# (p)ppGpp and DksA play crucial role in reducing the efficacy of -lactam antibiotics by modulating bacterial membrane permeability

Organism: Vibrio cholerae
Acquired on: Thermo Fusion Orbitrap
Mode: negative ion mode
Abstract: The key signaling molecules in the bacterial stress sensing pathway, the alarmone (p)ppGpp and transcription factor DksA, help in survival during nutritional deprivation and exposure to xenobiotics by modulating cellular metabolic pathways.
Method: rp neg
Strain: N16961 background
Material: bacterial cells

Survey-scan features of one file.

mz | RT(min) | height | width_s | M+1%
434.9873 | 9.77 | 3.1e4 | 36 | -
450.9825 | 9.77 | 2.9e4 | 43 | -
511.0198 | 9.77 | 2.9e4 | 41 | -
509.0040 | 9.77 | 2.9e4 | 37 | -
545.0048 | 9.77 | 2.9e4 | 59 | -
611.0139 | 9.77 | 2.8e4 | 41 | -
520.9858 | 9.77 | 2.7e4 | 43 | -
532.9858 | 9.77 | 2.6e4 | 37 | -
557.0232 | 9.77 | 2.6e4 | 37 | -
512.9982 | 9.77 | 2.6e4 | 62 | -
695.0324 | 9.77 | 2.5e4 | 36 | -
719.0137 | 9.77 | 2.5e4 | 39 | -
492.9917 | 9.77 | 2.4e4 | 55 | -
634.9948 | 9.77 | 2.2e4 | 43 | -
530.9895 | 9.77 | 2.0e4 | 57 | -
609.0176 | 9.77 | 2.0e4 | 50 | -
581.0428 | 9.77 | 2.0e4 | 23 | -
398.9873 | 9.77 | 1.9e4 | 21 | -
565.0280 | 9.77 | 1.9e4 | 27 | -
618.9840 | 9.77 | 1.8e4 | 23 | -
682.9965 | 9.77 | 1.7e4 | 36 | -
609.0539 | 9.77 | 1.6e4 | 21 | -
655.0393 | 9.77 | 1.4e4 | 16 | -
475.0002 | 9.80 | 3.2e4 | 36 | -
596.9983 | 9.80 | 3.0e4 | 43 | -
541.0104 | 9.80 | 2.8e4 | 39 | -
715.0389 | 9.80 | 2.8e4 | 34 | -
595.0386 | 9.80 | 2.7e4 | 37 | -
499.0024 | 9.80 | 2.6e4 | 87 | -
527.0139 | 9.80 | 2.6e4 | 57 | -
528.9916 | 9.80 | 2.5e4 | 45 | -
595.0020 | 9.80 | 2.5e4 | 52 | -
918.4707 | 9.80 | 2.4e4 | 50 | -
757.4832 | 9.80 | 2.4e4 | 46 | -
593.0051 | 9.80 | 2.4e4 | 41 | -
494.9886 | 9.80 | 2.3e4 | 46 | -
627.0080 | 9.80 | 2.2e4 | 53 | -
545.0238 | 9.80 | 2.1e4 | 78 | -
521.0228 | 9.80 | 2.0e4 | 48 | -
576.9923 | 9.80 | 2.0e4 | 34 | -
353.2158 | 9.80 | 2.0e4 | 46 | -
588.9924 | 9.80 | 1.9e4 | 36 | -
571.0387 | 9.80 | 1.9e4 | 30 | -
621.0358 | 9.80 | 1.8e4 | 39 | -
672.9922 | 9.80 | 1.8e4 | 36 | -
649.0303 | 9.80 | 1.7e4 | 45 | -
603.0447 | 9.80 | 1.7e4 | 29 | -
623.0140 | 9.80 | 1.7e4 | 36 | -
536.9807 | 9.80 | 1.7e4 | 46 | -
646.9957 | 9.80 | 1.6e4 | 34 | -
640.9865 | 9.80 | 1.6e4 | 30 | -
704.9986 | 9.80 | 1.6e4 | 29 | -
570.9830 | 9.80 | 1.6e4 | 30 | -
693.0173 | 9.80 | 1.6e4 | 36 | -
657.0358 | 9.80 | 1.6e4 | 25 | -
639.0076 | 9.80 | 1.5e4 | 36 | -
513.0174 | 9.83 | 2.9e4 | 84 | -
559.0014 | 9.83 | 2.7e4 | 41 | -
501.0163 | 9.83 | 2.6e4 | 36 | -
733.0295 | 9.83 | 2.6e4 | 32 | -
589.0102 | 9.83 | 2.6e4 | 43 | -
629.0048 | 9.83 | 2.6e4 | 41 | -
607.0203 | 9.83 | 2.6e4 | 43 | -
559.0206 | 9.83 | 2.5e4 | 57 | -
617.0239 | 9.83 | 2.5e4 | 41 | -
602.9888 | 9.83 | 2.3e4 | 37 | -
500.9796 | 9.83 | 2.3e4 | 39 | -
659.0513 | 9.83 | 2.3e4 | 32 | -
488.9795 | 9.83 | 2.3e4 | 37 | -
661.0109 | 9.83 | 2.2e4 | 39 | -
571.0191 | 9.83 | 2.2e4 | 34 | -
657.0175 | 9.83 | 2.2e4 | 37 | -
667.0015 | 9.83 | 2.2e4 | 39 | -
539.0139 | 9.83 | 2.2e4 | 50 | -
599.0333 | 9.83 | 2.0e4 | 39 | -
553.0283 | 9.83 | 1.9e4 | 27 | -
645.0183 | 9.83 | 1.9e4 | 62 | -
580.9868 | 9.83 | 1.8e4 | 39 | -
627.0277 | 9.83 | 1.7e4 | 64 | -
605.0239 | 9.83 | 1.6e4 | 29 | -
852.4968 | 9.83 | 1.6e4 | 36 | -
608.9989 | 9.83 | 1.6e4 | 36 | -
747.0457 | 9.83 | 1.5e4 | 29 | -
633.0172 | 9.83 | 1.5e4 | 29 | -
524.9800 | 9.83 | 1.5e4 | 27 | -
673.0111 | 9.83 | 1.4e4 | 29 | -
531.0076 | 9.86 | 3.3e4 | 57 | -
378.9811 | 9.86 | 2.8e4 | 9 | -
563.0144 | 9.86 | 2.7e4 | 68 | -
442.9955 | 9.86 | 2.3e4 | 64 | -
583.0194 | 9.86 | 2.2e4 | 41 | -
556.9863 | 9.86 | 2.0e4 | 39 | -
393.1720 | 9.86 | 1.8e4 | 53 | -
515.0312 | 9.86 | 1.8e4 | 34 | -
575.0324 | 9.86 | 1.7e4 | 43 | -
527.0314 | 9.86 | 1.4e4 | 20 | -
772.4671 | 9.89 | 3.4e4 | 43 | -
569.0036 | 9.89 | 2.6e4 | 39 | -
799.4863 | 9.89 | 2.3e4 | 45 | -
484.9846 | 9.89 | 2.3e4 | 32 | -
544.9859 | 9.89 | 2.0e4 | 30 | -
582.9829 | 9.89 | 1.9e4 | 30 | -
358.9749 | 9.89 | 1.8e4 | 11 | -
603.0255 | 9.89 | 1.8e4 | 36 | -
621.0162 | 9.89 | 1.7e4 | 30 | -
855.4624 | 9.89 | 1.7e4 | 45 | -
608.9804 | 9.89 | 1.3e4 | 11 | -
550.9772 | 9.89 | 1.2e4 | 18 | -
585.0340 | 9.89 | 1.2e4 | 12 | -
557.0045 | 9.92 | 2.8e4 | 37 | -
472.9844 | 9.92 | 2.6e4 | 37 | -
536.9981 | 9.92 | 2.3e4 | 41 | -
601.0103 | 9.92 | 2.2e4 | 45 | -
560.9980 | 9.92 | 2.2e4 | 43 | -
751.0199 | 9.92 | 1.8e4 | 29 | -
554.9887 | 9.92 | 1.6e4 | 27 | -
578.9882 | 9.92 | 1.6e4 | 20 | -
510.9822 | 9.92 | 1.3e4 | 23 | -
555.0260 | 9.92 | 1.2e4 | 11 | -
504.9911 | 9.95 | 3.0e4 | 39 | -
548.9981 | 9.95 | 3.0e4 | 50 | -
524.9978 | 9.95 | 2.8e4 | 45 | -
566.9887 | 9.95 | 1.9e4 | 34 | -
737.0039 | 9.95 | 1.4e4 | 27 | -
783.0263 | 9.95 | 1.2e4 | 21 | -
452.9781 | 9.98 | 1.4e4 | 29 | -
581.0048 | 10.01 | 2.7e4 | 48 | -
586.9945 | 10.01 | 1.9e4 | 29 | -
717.4718 | 10.01 | 1.9e4 | 36 | -
228.9906 | 10.01 | 1.5e4 | 23 | -
788.4776 | 10.04 | 2.8e4 | 53 | -
277.1447 | 10.04 | 2.3e4 | 7 | -
516.9930 | 10.04 | 2.0e4 | 86 | -
607.0014 | 10.04 | 1.9e4 | 37 | -
522.9819 | 10.04 | 1.8e4 | 20 | -
574.9954 | 10.04 | 1.7e4 | 39 | -
619.0007 | 10.04 | 1.6e4 | 20 | -
614.9892 | 10.04 | 1.6e4 | 37 | -
671.0332 | 10.04 | 1.5e4 | 32 | -
685.0110 | 10.04 | 1.3e4 | 27 | -
624.9917 | 10.04 | 1.1e4 | 16 | -
377.2731 | 10.07 | 1.5e4 | 25 | -
284.9967 | 10.07 | 1.0e4 | 9 | -
256.9856 | 10.07 | 9.2e3 | 40 | -
428.9781 | 10.10 | 1.8e4 | 7 | -
598.9951 | 10.10 | 1.6e4 | 30 | -
683.0128 | 10.10 | 1.3e4 | 21 | -
546.9825 | 10.10 | 1.2e4 | 27 | -
440.9780 | 10.10 | 1.2e4 | 12 | -
502.9750 | 10.10 | 1.2e4 | 12 | -
707.0143 | 10.10 | 1.1e4 | 16 | -
303.0074 | 10.10 | 9.5e3 | 11 | -
844.4666 | 10.13 | 1.5e4 | 21 | -
680.9983 | 10.13 | 9.9e3 | 9 | -
182.9887 | 10.13 | 9.7e3 | 12 | -
455.2417 | 10.16 | 2.5e4 | 11 | -
785.5159 | 10.16 | 2.4e4 | 37 | -
689.0232 | 10.16 | 1.4e4 | 14 | -
828.4881 | 10.16 | 1.0e4 | 14 | -
744.5570 | 10.16 | 9.3e3 | 16 | -
645.4507 | 10.19 | 1.6e4 | 20 | -
187.9418 | 10.19 | 1.6e4 | 34 | -
672.4705 | 10.19 | 1.4e4 | 16 | -
660.4602 | 10.19 | 1.3e4 | 5 | -
307.1376 | 10.19 | 1.3e4 | 18 | -
387.0262 | 10.19 | 1.2e4 | 25 | -
91.0141 | 10.19 | 9.9e3 | 21 | -
272.9968 | 10.19 | 8.4e3 | 14 | -
713.0048 | 10.19 | 7.9e3 | 7 | -
66.4122 | 10.28 | 3.0e4 | 7 | -
323.1067 | 10.28 | 2.5e4 | 7 | -
266.2966 | 10.28 | 2.5e4 | 7 | -
264.0069 | 10.28 | 2.3e4 | 7 | -
982.6757 | 10.28 | 2.1e4 | 5 | -
395.1061 | 10.28 | 1.4e4 | 7 | -
530.5622 | 10.28 | 8.4e3 | 7 | -
265.1980 | 10.30 | 3.2e4 | 7 | -
287.2231 | 10.33 | 2.1e4 | 5 | -
269.0015 | 10.33 | 5.4e3 | 11 | -
92.0076 | 10.33 | 5.1e3 | 11 | -
269.2122 | 10.36 | 2.4e4 | 7 | -
70.1168 | 10.36 | 1.8e4 | 9 | -
351.2905 | 10.36 | 1.2e4 | 7 | -
299.2591 | 10.39 | 1.8e4 | 7 | -
433.1279 | 10.42 | 2.4e4 | 11 | -
297.2165 | 10.42 | 2.3e4 | 9 | -
297.0884 | 10.42 | 1.7e4 | 11 | -
297.2015 | 10.42 | 1.5e4 | 9 | -
382.1306 | 10.42 | 1.4e4 | 11 | -
321.1530 | 10.42 | 1.2e4 | 24 | -
355.1116 | 10.42 | 1.0e4 | 9 | -
208.9843 | 10.42 | 6.4e3 | 7 | -
595.0212 | 10.42 | 6.0e3 | 21 | -
290.9877 | 10.42 | 5.4e3 | 14 | -
773.4702 | 10.45 | 8.6e3 | 12 | -
371.2440 | 10.45 | 8.4e3 | 21 | -
382.9948 | 10.45 | 7.8e3 | 7 | -
394.9945 | 10.45 | 7.3e3 | 24 | -
437.0032 | 10.45 | 7.1e3 | 14 | -
415.0011 | 10.45 | 6.5e3 | 18 | -
